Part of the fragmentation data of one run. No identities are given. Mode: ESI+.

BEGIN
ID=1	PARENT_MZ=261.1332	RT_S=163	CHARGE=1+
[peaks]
    145.1427;41
    153.1733;56
    157.1504;40
    158.1729;30
    177.1351;24
    200.0742;100
    203.0542;5
    219.1072;36
    234.0578;46
    244.1344;20
END

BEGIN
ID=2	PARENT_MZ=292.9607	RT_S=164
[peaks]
    97.0119;3
    128.9062;100
    153.1657;2
    167.2192;3
    174.1339;3
    191.1498;3
    237.1705;19
    257.2309;11
    274.2280;2
    275.3094;27
END

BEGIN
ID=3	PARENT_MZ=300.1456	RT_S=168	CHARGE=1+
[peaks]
    136.0476;5
    184.2227;8
    198.1535;40
    239.2807;6
    256.2224;10
    268.2778;55
    269.3027;14
    270.0302;5
    272.0121;4
    283.0347;100
END

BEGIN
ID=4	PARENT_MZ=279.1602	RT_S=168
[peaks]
    120.8638;5
    128.9538;100
    141.0852;6
    146.9526;5
    178.1439;6
END

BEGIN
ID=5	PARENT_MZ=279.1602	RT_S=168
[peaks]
    128.9408;63
    145.0088;11
    149.0059;66
    151.1651;12
    159.1084;19
    205.0849;100
    218.1946;11
    223.2660;12
    233.2566;13
    251.2338;15
END

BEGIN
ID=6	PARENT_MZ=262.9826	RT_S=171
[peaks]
    105.0257;100
    135.0168;12
    165.1356;43
    175.1914;12
    181.0415;12
    203.1454;34
    219.1662;25
    221.1489;15
    230.1837;18
    245.2778;73
END

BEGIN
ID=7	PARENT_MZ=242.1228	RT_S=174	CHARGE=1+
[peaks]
    81.0616;8
    132.1182;10
    154.1414;14
    169.1286;27
    172.2047;15
    191.1907;14
    214.1917;9
    223.2307;31
    224.1897;86
    225.2577;100
END

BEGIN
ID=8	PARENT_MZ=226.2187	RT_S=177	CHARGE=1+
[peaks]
    96.0707;19
    142.1865;15
    150.1478;17
    154.1965;14
    166.1180;50
    167.1992;50
    180.1667;12
    208.1999;100
    209.2115;43
    211.1112;33
END

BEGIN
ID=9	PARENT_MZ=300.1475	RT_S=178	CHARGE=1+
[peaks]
    183.1577;7
    199.2169;6
    203.2003;7
    225.1560;6
    254.3036;62
    255.2869;9
    268.2957;100
    281.1904;11
    282.3400;37
    283.1476;66
END

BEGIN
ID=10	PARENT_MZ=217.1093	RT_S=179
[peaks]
    87.0994;4
    127.0888;11
    129.1100;17
    130.1010;4
    146.1778;19
    155.0849;77
    158.0131;7
    173.1566;100
    181.0187;20
    199.1167;93
END

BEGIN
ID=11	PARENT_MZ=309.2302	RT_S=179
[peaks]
    59.0563;13
    111.1207;5
    115.0365;8
    117.1432;66
    175.0556;100
    193.2288;27
    233.1060;18
    239.2902;5
    251.2656;22
    291.1805;20
END

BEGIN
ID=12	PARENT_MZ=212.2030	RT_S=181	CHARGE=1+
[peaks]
    108.0370;5
    136.1544;62
    141.1392;85
    142.1635;63
    150.1202;6
    152.1840;100
    154.1798;41
    155.2011;8
    166.0275;28
    195.2372;72
END

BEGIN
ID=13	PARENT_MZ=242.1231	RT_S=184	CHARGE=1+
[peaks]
    74.0928;5
    142.1505;12
    150.1336;23
    154.0757;9
    164.0242;9
    181.1337;8
    207.1672;21
    209.1025;8
    223.9821;70
    225.1556;100
END

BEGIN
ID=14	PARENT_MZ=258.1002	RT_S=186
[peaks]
    100.0310;1
    120.8990;2
    120.9717;2
    139.0258;1
    171.0932;1
    209.1348;1
    258.0975;100
END

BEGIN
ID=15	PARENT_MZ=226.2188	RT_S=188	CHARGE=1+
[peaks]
    86.0662;64
    137.0281;11
    145.0920;6
    166.2065;40
    180.2099;13
    183.9595;6
    185.2357;5
    194.1257;58
    208.1231;100
END

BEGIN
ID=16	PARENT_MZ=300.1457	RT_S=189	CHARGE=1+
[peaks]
    100.0194;1
    172.1182;1
    176.0865;1
    247.1624;1
    254.2123;9
    255.2160;2
    264.2004;1
    268.2624;3
    282.2810;1
    300.1455;100
END

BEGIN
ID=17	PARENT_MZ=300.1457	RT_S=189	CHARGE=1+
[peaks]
    135.1265;5
    211.2120;9
    227.1605;5
    238.0107;6
    242.0596;10
    254.2798;100
    255.2227;6
    268.3018;79
    282.3209;41
    283.1852;67
END

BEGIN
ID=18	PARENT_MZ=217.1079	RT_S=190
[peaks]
    85.0688;12
    89.0991;8
    107.1404;13
    111.0836;23
    129.1572;28
    129.9784;7
    155.1153;100
    158.1165;44
    173.0882;98
    199.1451;74
END

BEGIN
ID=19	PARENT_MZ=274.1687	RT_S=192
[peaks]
    86.1057;25
    99.9232;10
    171.0535;19
    172.1525;17
    179.9763;20
    183.1611;24
    230.1643;11
    239.2352;15
    242.2536;27
    256.7373;100
END

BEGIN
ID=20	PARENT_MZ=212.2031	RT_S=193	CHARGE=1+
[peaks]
    96.0934;49
    136.1331;42
    175.8504;9
    178.2258;20
    179.2292;19
    194.2347;100
END

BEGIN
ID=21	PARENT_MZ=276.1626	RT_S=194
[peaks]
    109.0699;12
    124.1065;12
    171.0919;56
    172.1520;19
    174.0837;13
    216.9614;28
    218.2006;100
    220.2307;60
    258.1763;41
    259.1239;16
END

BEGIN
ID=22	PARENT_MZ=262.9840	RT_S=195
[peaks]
    98.9553;7
    105.0687;100
    123.1410;12
    167.1745;2
    171.0825;8
    203.1763;5
    244.2476;8
    245.1479;84
END

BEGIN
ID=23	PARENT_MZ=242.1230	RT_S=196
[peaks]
    111.1171;6
    136.9629;4
    142.1456;14
    174.1652;11
    179.1011;5
    200.2424;9
    207.2510;14
    208.2102;3
    224.2078;100
    226.1012;54
END

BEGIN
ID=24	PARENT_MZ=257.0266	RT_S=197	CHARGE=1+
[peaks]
    98.9756;4
    142.1594;4
    172.9560;100
    172.9774;3
    230.0140;91
    257.0233;7
END

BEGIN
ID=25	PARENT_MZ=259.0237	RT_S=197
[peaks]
    104.9293;2
    158.8955;2
    159.0149;2
    170.9596;2
    174.9530;55
    187.0189;2
    232.0110;100
    259.0212;6
END

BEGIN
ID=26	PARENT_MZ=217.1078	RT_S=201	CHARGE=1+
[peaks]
    111.1471;15
    129.0336;12
    147.1834;11
    155.1627;52
    158.1994;14
    173.1493;100
    199.1147;51
END

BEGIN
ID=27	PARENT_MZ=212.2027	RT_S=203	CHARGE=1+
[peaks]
    136.1725;100
    138.1631;39
    142.0069;3
    152.0868;58
    179.2083;47
    180.1361;9
    194.1655;39
    195.2071;57
END

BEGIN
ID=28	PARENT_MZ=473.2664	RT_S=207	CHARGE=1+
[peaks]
    223.0978;3
    271.1524;4
    357.2391;5
    391.2327;7
    412.3102;3
    413.1956;10
    414.7736;4
    429.4695;5
    455.3017;31
    456.3557;100
END

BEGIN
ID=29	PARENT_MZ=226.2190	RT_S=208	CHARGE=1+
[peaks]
    127.1433;17
    137.1108;14
    141.1176;20
    150.1623;31
    154.1235;46
    155.1917;23
    180.1665;15
    182.1587;15
    193.1305;90
    208.1599;100
END

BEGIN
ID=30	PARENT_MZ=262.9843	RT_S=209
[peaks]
    105.0476;98
    125.0174;6
    137.1231;7
    144.0835;20
    165.1156;7
    203.0752;36
    204.1836;10
    204.9058;11
    219.1494;10
    245.1830;100
END

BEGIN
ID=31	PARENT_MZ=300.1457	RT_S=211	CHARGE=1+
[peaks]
    123.0695;9
    244.2094;5
    255.3080;18
    256.2820;12
    264.2470;6
    268.2913;100
    269.2559;12
    271.3020;15
    283.2744;42
    290.9392;12
END

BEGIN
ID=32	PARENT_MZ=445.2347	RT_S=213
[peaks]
    293.3289;12
    303.0250;12
    341.0551;21
    362.9209;19
    387.0403;11
    409.4311;7
    427.3081;16
    428.2986;7
    429.1187;100
    436.8671;8
END

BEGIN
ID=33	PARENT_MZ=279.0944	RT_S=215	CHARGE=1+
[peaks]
    89.0173;59
    109.1405;29
    148.8997;50
    173.1257;44
    177.2054;67
    195.1848;100
    205.1447;91
    221.0630;33
    251.1318;30
    261.3245;66
END

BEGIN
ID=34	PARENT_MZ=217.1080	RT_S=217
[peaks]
    129.1077;9
    133.0296;11
    155.0638;100
    158.1411;23
    159.9936;6
    173.1785;89
    175.0869;3
    199.1256;83
END

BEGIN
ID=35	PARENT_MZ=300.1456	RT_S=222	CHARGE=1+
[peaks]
    97.0883;40
    99.1108;17
    101.0804;36
    106.0750;27
    148.1302;28
    169.1731;24
    190.9308;33
    237.2825;43
    242.1027;21
    281.3196;100
END

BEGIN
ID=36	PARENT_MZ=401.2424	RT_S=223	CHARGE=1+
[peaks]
    229.2921;28
    231.0992;14
    249.3112;16
    301.2505;38
    325.3867;18
    340.6898;100
    343.1173;96
    355.2845;40
    366.2043;18
    383.0426;95
END

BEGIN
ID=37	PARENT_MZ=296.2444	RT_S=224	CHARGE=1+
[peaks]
    129.0982;20
    132.9964;24
    154.1814;63
    167.0882;13
    205.1962;17
    218.9285;20
    233.2961;61
    247.0739;7
    250.1220;46
    260.2745;100
END

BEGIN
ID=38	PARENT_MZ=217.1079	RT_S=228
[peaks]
    111.1032;5
    155.0714;48
    156.9493;7
    158.1275;15
    173.0858;100
    198.1571;7
    199.1599;47
END

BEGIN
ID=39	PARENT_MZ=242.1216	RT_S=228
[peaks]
    128.0673;3
    156.0589;3
    171.1538;3
    183.1086;12
    196.1819;10
    207.1969;5
    224.1611;20
    225.2296;100
END

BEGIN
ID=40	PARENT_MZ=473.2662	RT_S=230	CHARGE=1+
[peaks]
    301.1104;31
    385.3687;37
    412.3627;24
    413.3097;38
    415.2322;50
    431.1520;29
    432.0807;50
    441.2699;24
    455.2939;24
    456.3163;100
END

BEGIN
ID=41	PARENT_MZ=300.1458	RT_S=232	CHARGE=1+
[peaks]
    74.0975;15
    88.1156;5
    100.0988;9
    114.1509;7
    241.9014;27
    259.1080;10
    264.2286;13
    268.3194;95
    281.9875;100
    283.3305;92
END

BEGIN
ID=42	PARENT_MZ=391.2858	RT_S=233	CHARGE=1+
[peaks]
    149.0091;60
    150.0621;25
    167.1364;31
    279.0154;23
    280.1399;100
    311.2127;30
    332.2477;19
    348.9813;18
    351.2743;35
    374.3376;19
END

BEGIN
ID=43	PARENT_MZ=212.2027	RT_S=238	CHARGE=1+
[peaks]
    72.0771;100
    141.0568;9
    152.1558;41
    153.1349;12
    154.0987;8
    176.0906;13
    179.1152;23
    194.2444;42
    195.1024;3
END

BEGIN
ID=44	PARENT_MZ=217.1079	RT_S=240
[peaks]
    104.9900;4
    111.1454;26
    129.1170;3
    155.1200;100
    156.9797;13
    158.1218;3
    173.0805;29
    189.2445;4
    199.0454;68
END

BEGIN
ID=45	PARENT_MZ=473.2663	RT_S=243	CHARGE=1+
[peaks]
    147.1178;34
    321.2635;35
    341.4221;31
    391.9563;23
    394.8491;30
    405.3476;44
    415.3218;100
    428.8430;37
    441.4662;79
    455.4859;60
END

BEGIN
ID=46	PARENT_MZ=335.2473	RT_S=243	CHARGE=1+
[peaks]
    125.1651;2
    193.8835;3
    216.8954;2
    235.1681;2
    238.2174;100
    246.2878;2
    274.1942;99
    299.2715;6
    317.2583;2
    335.2471;24
END

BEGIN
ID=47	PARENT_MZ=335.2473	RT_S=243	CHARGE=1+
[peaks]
    274.1863;100
    299.2588;30
END

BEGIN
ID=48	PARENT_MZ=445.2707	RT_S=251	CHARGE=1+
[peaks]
    329.3895;7
    362.9833;44
    384.3294;8
    385.9018;7
    387.1887;8
    409.2200;8
    427.7037;14
    428.5062;38
    429.1648;100
    436.9143;22
END

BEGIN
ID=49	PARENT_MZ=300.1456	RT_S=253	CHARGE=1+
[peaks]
    147.1039;1
    180.1975;1
    200.2285;1
    267.1227;1
    268.2637;4
    300.1455;100
END

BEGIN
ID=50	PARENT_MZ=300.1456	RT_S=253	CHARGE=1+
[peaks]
    109.1408;16
    161.0822;8
    199.2540;9
    205.1412;19
    239.2675;15
    240.1846;31
    257.1099;12
    269.3115;36
    282.2570;100
    283.1975;69
END

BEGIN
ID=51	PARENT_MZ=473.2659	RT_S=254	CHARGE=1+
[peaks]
    321.3404;51
    325.3065;36
    357.3081;52
    402.2962;24
    412.6516;52
    415.2828;100
    427.3579;28
    447.2331;30
    455.3085;79
    456.3840;53
END

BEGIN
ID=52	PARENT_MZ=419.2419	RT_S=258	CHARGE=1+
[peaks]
    134.9857;23
    162.1709;21
    275.0903;100
    293.1357;40
    321.0935;37
    336.9783;51
    359.1387;82
    383.2789;28
    392.9367;22
    400.9753;51
END

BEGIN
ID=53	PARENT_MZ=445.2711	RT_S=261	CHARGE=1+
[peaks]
    341.1797;10
    362.9984;25
    384.3197;7
    384.9790;15
    387.1205;13
    426.2303;7
    427.2664;20
    428.1523;14
    429.1600;100
    436.7372;10
END

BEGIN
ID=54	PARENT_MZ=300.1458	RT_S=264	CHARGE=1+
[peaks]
    125.0175;5
    238.2374;7
    239.2058;33
    240.9518;9
    258.0293;3
    268.2824;100
    281.3429;14
    282.3445;100
    283.2822;65
END

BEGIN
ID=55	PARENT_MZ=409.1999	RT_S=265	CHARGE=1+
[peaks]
    295.2260;45
    323.9984;100
    325.0053;48
    326.8611;94
    349.2501;38
    350.9549;61
    363.2359;45
    381.3537;33
    391.4585;36
    392.3445;37
END

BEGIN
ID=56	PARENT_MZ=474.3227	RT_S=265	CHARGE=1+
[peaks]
    217.2726;14
    305.9906;16
    317.1499;12
    355.3383;8
    406.9227;11
    413.4812;13
    428.2118;27
    430.6620;11
    456.0965;18
    457.1100;100
END

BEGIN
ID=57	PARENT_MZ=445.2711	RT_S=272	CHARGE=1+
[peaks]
    193.0799;5
    307.2195;5
    317.7544;8
    341.0175;22
    358.2563;6
    362.9716;35
    400.8382;5
    427.0367;8
    428.9761;100
    436.0582;5
END

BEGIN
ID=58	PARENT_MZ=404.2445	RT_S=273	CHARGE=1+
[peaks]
    133.1397;3
    148.9935;2
    235.2749;21
    319.0896;2
    322.9674;3
    386.1175;17
    387.2119;100
END

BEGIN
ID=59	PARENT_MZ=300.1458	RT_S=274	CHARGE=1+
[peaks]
    99.8905;1
    169.0508;1
    185.9191;1
    239.0776;1
    239.2489;10
    268.2650;2
    269.2690;1
    280.3456;1
    288.3440;1
    300.1454;100
END

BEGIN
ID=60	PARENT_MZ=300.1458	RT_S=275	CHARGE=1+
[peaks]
    99.1138;4
    110.0885;3
    228.1736;3
    238.1119;3
    239.2614;100
    268.3261;16
    269.2919;6
    272.2281;6
    282.3099;16
    283.1393;6
END

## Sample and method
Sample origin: Homo sapiens
Acquired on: LTQ Orbitrap Velos
Preparation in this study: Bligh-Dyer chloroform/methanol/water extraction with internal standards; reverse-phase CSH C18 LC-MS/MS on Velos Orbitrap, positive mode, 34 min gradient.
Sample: time: 48 h; strain: HEK293T; treatment: viral protein orf9c plasmid; material: cells
Study: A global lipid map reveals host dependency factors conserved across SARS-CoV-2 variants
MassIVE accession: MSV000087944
